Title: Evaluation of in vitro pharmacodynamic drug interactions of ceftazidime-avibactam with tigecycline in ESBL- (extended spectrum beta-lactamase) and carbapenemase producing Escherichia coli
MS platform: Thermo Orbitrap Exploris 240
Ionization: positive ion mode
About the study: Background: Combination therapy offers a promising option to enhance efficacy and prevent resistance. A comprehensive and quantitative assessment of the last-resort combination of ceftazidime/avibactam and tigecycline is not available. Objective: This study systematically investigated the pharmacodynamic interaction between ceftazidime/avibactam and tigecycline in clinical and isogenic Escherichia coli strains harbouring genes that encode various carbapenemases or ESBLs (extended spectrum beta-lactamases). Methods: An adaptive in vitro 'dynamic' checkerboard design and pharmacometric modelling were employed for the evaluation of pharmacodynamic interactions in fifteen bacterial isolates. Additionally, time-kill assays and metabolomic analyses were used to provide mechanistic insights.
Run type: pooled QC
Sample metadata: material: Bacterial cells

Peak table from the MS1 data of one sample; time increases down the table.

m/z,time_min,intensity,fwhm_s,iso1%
116.0817,5.48,2.4e6,5,-
437.2364,5.48,1.2e6,11,25
667.3680,5.48,9.6e5,8,29
603.3705,5.48,6.8e5,8,37
566.3211,5.50,2.0e6,8,28
612.3590,5.50,1.4e6,8,29
634.3435,5.50,1.3e6,9,30
677.4067,5.50,1.1e6,9,43
86.0983,5.50,9.1e5,7,-
226.1471,5.50,7.7e5,5,-
421.1602,5.50,7.5e5,8,-
215.1316,5.50,6.4e5,15,-
164.0704,5.51,4.1e6,12,11
429.2704,5.51,2.3e6,22,-
384.1584,5.51,1.6e6,9,24
388.1299,5.51,8.7e5,11,-
132.1068,5.51,7.5e5,19,-
86.0855,5.51,6.5e5,14,-
457.2631,5.51,6.5e5,7,-
86.0990,5.51,5.7e5,10,-
132.1040,5.53,4.5e6,11,9
233.1605,5.53,3.4e6,6,10
132.1058,5.53,2.1e6,12,-
574.3437,5.53,6.9e5,10,23
537.3388,5.53,5.9e5,9,-
221.0919,5.54,1.0e6,9,14
226.1477,5.54,8.8e5,12,-
120.0806,5.56,5.3e6,8,-
585.3594,5.56,8.2e5,8,36
430.2739,5.56,5.6e5,23,-
394.1969,5.57,1.8e6,8,19
227.1519,5.57,1.4e6,12,12
640.4016,5.57,1.1e6,11,-
490.1849,5.57,8.1e5,6,-
322.1758,5.57,7.5e5,10,-
557.3646,5.57,5.6e5,6,-
209.1283,5.59,4.6e6,14,13
69.0697,5.59,1.7e6,7,-
120.0653,5.59,1.1e6,64,-
212.1392,5.60,1.6e6,11,17
343.2336,5.60,1.1e6,11,26
511.2503,5.60,8.8e5,9,24
159.0762,5.60,8.2e5,7,-
603.3489,5.60,6.6e5,6,38
444.2124,5.62,5.6e6,7,25
596.3393,5.62,2.0e6,11,32
575.3212,5.62,1.4e6,11,35
156.0420,5.62,1.1e6,28,-
373.1602,5.62,1.0e6,18,20
588.3020,5.62,9.0e5,9,39
669.3594,5.62,8.7e5,6,58
295.1527,5.62,5.7e5,6,-
589.3220,5.65,8.5e5,7,-
408.2126,5.67,8.1e5,9,24
521.2600,5.67,7.8e5,6,28
296.1622,5.67,7.5e5,7,-
344.1925,5.68,8.0e5,7,-
644.3314,5.68,6.8e5,6,-
236.1683,5.70,1.5e6,16,-
452.2500,5.73,3.3e6,7,22
378.2020,5.73,3.0e6,30,29
488.3185,5.73,2.2e6,7,20
358.1605,5.73,1.1e6,10,19
257.1467,5.73,7.5e5,16,-
90.0548,5.74,2.3e6,30,-
255.1583,5.74,9.8e5,8,-
118.0897,5.74,8.0e5,7,-
227.1024,5.76,5.0e6,13,11
377.1849,5.77,1.2e6,6,17
454.2656,5.77,8.4e5,10,28
215.1808,5.77,7.1e5,4,-
431.2972,5.79,2.4e6,9,-
314.2183,5.80,3.9e6,10,21
216.1358,5.80,3.9e6,5,-
215.1539,5.80,6.8e5,7,-
215.1833,5.82,1.5e6,4,17
215.0974,5.82,1.4e6,6,-
577.2972,5.84,1.3e6,9,32
119.0831,5.84,7.8e5,18,-
432.3008,5.84,5.4e5,9,-
237.1233,5.85,4.6e6,10,13
340.1840,5.85,9.7e5,8,-
320.1634,5.85,5.6e5,5,-
356.1579,5.87,1.6e6,6,22
169.1333,5.87,1.5e6,9,-
253.0945,5.87,7.5e5,6,-
390.2343,5.87,5.7e5,6,-
74.0598,5.87,5.5e5,5,-
588.3594,5.88,2.2e6,6,29
329.1492,5.88,1.4e6,12,31
329.1340,5.88,1.1e6,14,-
592.3332,5.88,9.6e5,7,39
136.0753,5.88,6.9e5,8,-
403.2548,5.88,6.4e5,8,-
146.1174,5.90,5.4e6,4,-
374.2282,5.90,4.2e6,7,26
441.2339,5.90,2.3e6,15,-
574.3438,5.90,1.6e6,12,32
447.2234,5.90,1.1e6,8,24
603.3702,5.90,9.3e5,6,28
273.1555,5.90,8.8e5,17,-
370.1735,5.90,6.7e5,17,-
215.1470,5.91,4.8e6,8,-
70.0638,5.91,4.3e6,19,-
120.0806,5.91,3.9e6,6,-
141.0657,5.91,2.4e6,7,-
288.1914,5.91,1.5e6,7,20
502.3230,5.91,1.5e6,7,30
182.0810,5.91,1.4e6,12,-
215.1510,5.91,1.3e6,8,-
348.2025,5.91,8.4e5,10,-
500.2231,5.91,7.2e5,10,40
512.2709,5.91,7.1e5,7,-
308.1578,5.91,6.1e5,8,-
104.0527,5.93,3.5e6,4,-
500.3073,5.93,2.5e6,7,33
495.2808,5.94,2.8e6,6,31
566.3180,5.94,1.6e6,5,28
144.1018,5.94,1.0e6,7,-
611.3751,5.94,9.4e5,12,-
352.1865,5.94,8.2e5,7,-
488.3072,5.96,4.0e6,6,22
151.0614,5.96,4.0e6,4,-
76.0755,5.96,2.4e6,8,-
429.2703,5.96,1.7e6,11,-
302.1496,5.96,1.6e6,7,23
136.0756,5.96,1.1e6,6,-
559.3441,5.96,8.1e5,6,34
617.3860,5.96,7.6e5,8,32
152.0539,5.97,4.0e6,5,-
274.1759,5.97,3.4e6,7,11
546.3490,5.97,3.4e6,16,32
72.0806,5.97,2.0e6,7,-
630.3160,5.97,1.3e6,6,30
157.0970,5.97,9.4e5,9,-
217.0970,5.97,7.2e5,7,-
497.2597,5.97,5.5e5,7,-
471.2808,5.99,5.5e6,20,21
357.2129,5.99,4.3e6,8,23
131.1177,5.99,3.7e6,9,8
397.2442,5.99,2.6e6,12,20
543.3130,5.99,1.5e6,9,-
61.0104,5.99,8.1e5,7,-
379.1949,5.99,5.5e5,7,-
427.2549,5.99,5.4e5,11,-
247.1010,6.01,1.5e6,7,-
150.0534,6.01,8.1e5,9,-
344.1449,6.01,7.6e5,7,-
213.1597,6.01,5.8e5,7,-
578.3209,6.02,3.3e6,7,24
248.1105,6.02,1.5e6,7,-
681.3841,6.02,1.0e6,6,27
643.3475,6.02,9.1e5,7,28
603.3161,6.02,7.9e5,7,40
706.3791,6.02,6.2e5,7,56
201.1232,6.04,6.0e6,8,12
699.3404,6.04,5.7e6,7,39
173.1283,6.04,4.8e6,9,11
721.3223,6.04,2.3e6,7,35
358.1606,6.04,1.6e6,8,24
355.1609,6.04,8.4e5,8,-
376.1533,6.04,7.9e5,7,-
61.7781,6.04,6.0e5,7,-
601.2643,6.04,5.6e5,6,-
150.0604,6.05,4.4e6,4,-
471.2921,6.05,1.9e6,7,23
150.0626,6.05,1.9e6,5,-
248.1076,6.05,1.5e6,7,-
566.2998,6.05,6.3e5,9,-
606.3159,6.05,5.7e5,7,-
575.3214,6.07,1.7e6,7,30
737.2964,6.07,8.3e5,7,52
628.2999,6.07,8.0e5,7,30
74.0599,6.07,6.6e5,22,-
709.3789,6.07,5.5e5,7,30
520.2794,6.08,5.4e6,7,19
372.1559,6.08,5.2e6,10,19
655.3142,6.08,3.1e6,6,26
511.2868,6.08,2.7e6,10,27
532.2793,6.08,2.3e6,7,19
150.0539,6.08,2.3e6,5,-
677.2960,6.08,1.7e6,6,32
611.2877,6.08,9.6e5,5,-
633.2699,6.08,7.1e5,4,43
693.2700,6.08,6.7e5,5,-
624.3052,6.08,6.3e5,5,-
445.2652,6.08,6.2e5,6,-
378.2020,6.10,3.9e6,8,22
344.1037,6.10,3.8e6,6,16
328.1297,6.10,2.2e6,6,-
138.0548,6.10,1.4e6,11,-
667.3769,6.10,1.4e6,9,30
316.1976,6.10,1.2e6,7,-
531.2953,6.10,1.1e6,5,-
286.1634,6.10,1.0e6,6,-
129.1021,6.10,9.5e5,15,-
228.4161,6.10,6.3e5,15,-
591.3163,6.11,6.2e6,6,22
61.0105,6.11,2.4e6,10,-
657.3244,6.11,1.4e6,7,40
613.2978,6.11,1.2e6,5,16
151.0552,6.11,1.1e6,12,-
519.2551,6.11,1.0e6,9,23
87.0261,6.11,7.8e5,13,-
508.2795,6.11,7.6e5,5,-
226.0821,6.11,5.9e5,12,-
330.2019,6.13,4.3e6,6,18
102.0548,6.13,3.4e6,12,6
151.0575,6.13,2.3e6,11,-
183.1490,6.13,1.6e6,7,-
138.0484,6.13,1.4e6,12,-
400.1862,6.13,1.2e6,6,14
320.1965,6.13,1.1e6,8,-
505.2760,6.13,1.0e6,6,19
663.3700,6.13,9.8e5,6,51
109.0632,6.13,8.5e5,11,-
615.3701,6.13,8.4e5,6,-
228.4184,6.13,6.0e5,8,-
628.3654,6.13,5.5e5,6,-
470.2968,6.14,2.7e6,8,26
593.3258,6.14,2.6e6,5,21
251.1137,6.14,1.3e6,9,-
245.1493,6.14,1.1e6,8,-
197.1282,6.14,8.8e5,8,-
672.3914,6.14,6.2e5,6,-
609.3000,6.14,6.2e5,5,-
71.5444,6.14,6.0e5,6,-
308.1577,6.16,4.9e6,6,16
491.2500,6.16,2.7e6,6,24
287.1731,6.16,2.3e6,7,-
211.1440,6.16,2.3e6,7,-
500.3072,6.16,1.6e6,7,25
511.3231,6.16,1.2e6,7,37
150.0641,6.16,7.5e5,7,-
403.2548,6.16,6.8e5,6,-
203.1322,6.16,6.6e5,6,-
302.2070,6.16,6.4e5,10,-
400.2187,6.18,2.8e6,11,17
645.3807,6.18,1.8e6,7,36
457.2652,6.19,2.2e6,15,26
352.1863,6.19,1.5e6,7,-
556.3333,6.19,1.3e6,9,23
527.2817,6.19,9.9e5,7,28
481.2055,6.19,7.4e5,11,-
204.1361,6.19,7.0e5,9,-
443.2496,6.21,4.4e6,12,21
157.1333,6.21,2.4e6,9,10
185.1283,6.21,8.5e5,11,-
313.1212,6.21,8.0e5,7,-
465.2315,6.21,7.8e5,11,31
659.3964,6.21,6.3e5,6,45
308.1236,6.21,6.0e5,6,-
419.1444,6.22,2.0e6,6,25
511.2190,6.22,5.8e5,13,-
60.0554,6.24,1.7e6,5,-
555.2439,6.24,1.2e6,16,31
588.3594,6.24,9.5e5,6,28
683.3711,6.24,7.9e5,15,-
203.1329,6.24,7.9e5,10,-
369.2492,6.24,7.2e5,10,24
457.2763,6.24,6.9e5,6,-
203.1338,6.24,5.7e5,5,-
205.1435,6.24,5.5e5,8,-
229.1181,6.24,5.5e5,13,-
209.1282,6.25,2.0e6,11,-
733.4329,6.25,8.8e5,6,35
599.3752,6.25,8.6e5,6,35
586.3632,6.25,8.1e5,11,-
412.1837,6.25,5.8e5,7,-
396.2102,6.25,5.4e5,9,-
60.0555,6.27,2.9e6,8,-
433.2763,6.27,5.6e5,6,-
508.2872,6.28,9.6e5,6,30
452.1901,6.28,5.8e5,11,-
473.2824,6.30,8.6e5,6,17
436.2162,6.30,6.9e5,12,-
227.1518,6.30,6.0e5,10,-
674.3856,6.30,5.5e5,7,-
449.2390,6.31,5.5e6,13,24
414.2344,6.31,3.8e6,10,17
471.2207,6.31,9.0e5,14,-
456.2083,6.31,9.0e5,7,-
487.1948,6.31,7.4e5,15,35
399.2234,6.31,5.5e5,13,-
200.1028,6.33,1.6e6,17,-
419.2608,6.33,1.5e6,10,22
585.3597,6.35,2.5e6,11,-
429.2703,6.35,1.2e6,13,-
215.1333,6.35,8.4e5,12,-
431.2496,6.35,7.4e5,8,25
320.1713,6.36,5.4e6,7,18
120.0806,6.36,4.9e6,23,-
145.1082,6.36,4.6e6,7,5
226.1297,6.36,4.2e6,7,10
582.3237,6.36,3.3e6,9,29
441.2339,6.36,3.2e6,17,24
172.0966,6.36,2.3e6,7,11
130.0497,6.36,2.3e6,8,-
215.1320,6.36,1.4e6,9,-
191.1177,6.36,8.8e5,6,-
237.1149,6.36,8.4e5,5,-
228.4170,6.36,6.3e5,18,-
225.1233,6.36,5.9e5,12,-
719.4172,6.38,4.5e6,6,34
491.2496,6.38,4.2e6,7,30
243.1336,6.38,3.5e6,18,-
574.3438,6.38,3.1e6,7,33
90.0548,6.38,1.9e6,28,-
638.3386,6.38,1.3e6,7,33
157.0969,6.38,1.0e6,8,-
215.1454,6.38,9.2e5,11,-
361.2095,6.38,8.6e5,5,-
415.2657,6.38,7.0e5,7,-
102.0548,6.38,5.9e5,22,-
554.3174,6.38,5.6e5,16,-
382.1944,6.39,5.4e6,7,17
741.3991,6.39,1.7e6,6,35
444.2445,6.39,1.1e6,9,-
212.0374,6.39,1.0e6,7,-
757.3727,6.39,7.1e5,7,54
215.1471,6.39,7.0e5,7,-
197.1282,6.39,7.0e5,9,-
592.3544,6.41,8.5e5,7,-
472.2758,6.41,7.5e5,8,-
675.3906,6.41,7.2e5,8,27
281.1492,6.42,3.8e6,7,16
380.1925,6.42,2.3e6,8,24
74.0599,6.42,2.2e6,9,-
126.0772,6.42,1.9e6,7,-
271.1052,6.42,1.3e6,8,18
315.2215,6.42,1.0e6,21,-
74.0586,6.42,7.8e5,11,-
488.2529,6.42,7.5e5,22,-
238.1070,6.42,6.8e5,6,-
169.1334,6.42,6.6e5,7,-
541.2971,6.42,6.4e5,8,-
187.1439,6.44,5.0e6,13,11
255.1312,6.44,3.8e6,9,11
234.1464,6.44,2.1e6,9,-
366.2020,6.44,1.3e6,7,21
397.2553,6.44,8.2e5,11,30
97.0759,6.44,6.6e5,13,-
359.1445,6.45,1.5e6,7,-
499.2759,6.45,1.2e6,9,-
308.1238,6.45,5.4e5,4,-
430.1402,6.47,5.6e5,7,-
530.3177,6.48,6.6e5,22,35
73.0840,6.50,2.2e6,7,-
195.0874,6.50,1.6e6,20,12
338.1683,6.50,1.2e6,20,-
456.2447,6.52,1.2e6,9,29
419.2497,6.52,9.0e5,9,20
233.1574,6.52,8.8e5,7,-
415.2548,6.52,6.4e5,12,36
521.2712,6.53,1.8e6,6,36
416.1788,6.53,1.3e6,6,-
346.1969,6.53,1.3e6,12,18
313.1214,6.53,1.0e6,6,17
462.2320,6.53,9.8e5,8,-
387.2598,6.53,8.9e5,7,23
241.1545,6.53,8.4e5,25,-
478.2057,6.53,6.7e5,9,-
376.1861,6.55,2.5e6,7,21
432.1528,6.55,8.7e5,7,30
366.2132,6.55,6.0e5,28,-
301.1754,6.55,5.8e5,7,-
148.0966,6.56,1.7e6,7,-
199.1076,6.56,9.3e5,9,-
353.1791,6.56,9.1e5,8,26
545.3286,6.56,5.4e5,7,-
331.1972,6.58,3.8e6,7,18
118.0832,6.58,2.1e6,3,-
412.1824,6.58,2.1e6,6,24
455.2497,6.58,1.2e6,7,24
72.0793,6.58,1.0e6,6,-
369.1531,6.58,8.3e5,7,-
598.3184,6.58,8.0e5,10,28
214.1548,6.58,7.5e5,13,-
175.1075,6.58,5.9e5,7,-
448.2761,6.59,1.8e6,5,15
245.1606,6.59,1.7e6,7,-
317.1896,6.59,1.2e6,29,-
529.2611,6.59,9.8e5,7,27
529.2974,6.61,3.1e6,7,25
518.3178,6.61,1.4e6,11,21
288.1915,6.61,1.0e6,10,-
173.1283,6.61,9.3e5,27,-
76.0940,6.63,2.0e6,8,-
83.0490,6.63,1.1e6,7,-
405.1558,6.63,8.4e5,7,-
403.2548,6.63,8.1e5,6,-
324.1316,6.63,5.8e5,7,-
607.3648,6.63,5.8e5,5,-
286.1758,6.64,6.4e6,11,-
326.1682,6.64,2.9e6,6,18
342.1421,6.64,2.2e6,6,-
421.2654,6.64,2.0e6,6,23
119.0830,6.64,1.7e6,9,-
435.2808,6.64,7.8e5,7,-
516.3022,6.64,6.7e5,6,-
